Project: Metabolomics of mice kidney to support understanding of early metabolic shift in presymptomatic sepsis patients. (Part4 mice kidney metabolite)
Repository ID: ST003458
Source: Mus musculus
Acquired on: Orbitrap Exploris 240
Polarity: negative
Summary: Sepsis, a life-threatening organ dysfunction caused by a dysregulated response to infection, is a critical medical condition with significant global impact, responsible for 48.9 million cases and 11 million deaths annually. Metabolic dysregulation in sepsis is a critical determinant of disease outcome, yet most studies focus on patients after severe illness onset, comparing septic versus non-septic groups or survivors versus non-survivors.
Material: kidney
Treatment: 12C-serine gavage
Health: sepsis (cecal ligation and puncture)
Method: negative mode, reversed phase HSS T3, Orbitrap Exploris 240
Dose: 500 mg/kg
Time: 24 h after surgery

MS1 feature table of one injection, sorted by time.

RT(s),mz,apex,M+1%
80,425.107,1.2e5,-
80,347.995,5.5e4,-
80,229.937,3.6e5,-
80,157.931,3.6e5,-
80,216.099,2.8e5,-
80,143.952,2.8e5,-
80,136.863,2.5e5,-
80,186.934,2.5e5,-
80,609.992,2.3e5,-
80,175.072,2.1e5,-
80,361.011,2.1e5,-
80,242.080,1.9e5,-
80,182.059,1.9e5,-
80,393.033,1.8e5,-
80,282.921,1.8e5,-
80,141.936,1.7e5,-
80,175.942,1.7e5,-
80,224.804,1.6e5,-
80,220.083,1.5e5,-
80,284.918,1.4e5,-
80,241.002,1.3e5,-
80,226.801,1.1e5,-
80,266.088,1.0e5,-
80,560.141,9.0e4,-
80,203.087,8.7e4,-
80,203.074,7.9e4,-
80,379.065,7.2e4,-
80,158.932,6.6e4,-
80,395.010,6.3e4,-
80,254.986,5.9e4,-
80,138.860,4.9e4,-
81,185.947,3.0e5,-
81,422.107,2.9e5,-
81,267.945,2.5e5,-
81,233.078,2.5e5,-
81,283.939,2.2e5,-
81,377.049,2.1e5,-
81,233.930,1.9e5,-
81,189.940,1.5e5,-
81,581.040,1.4e5,-
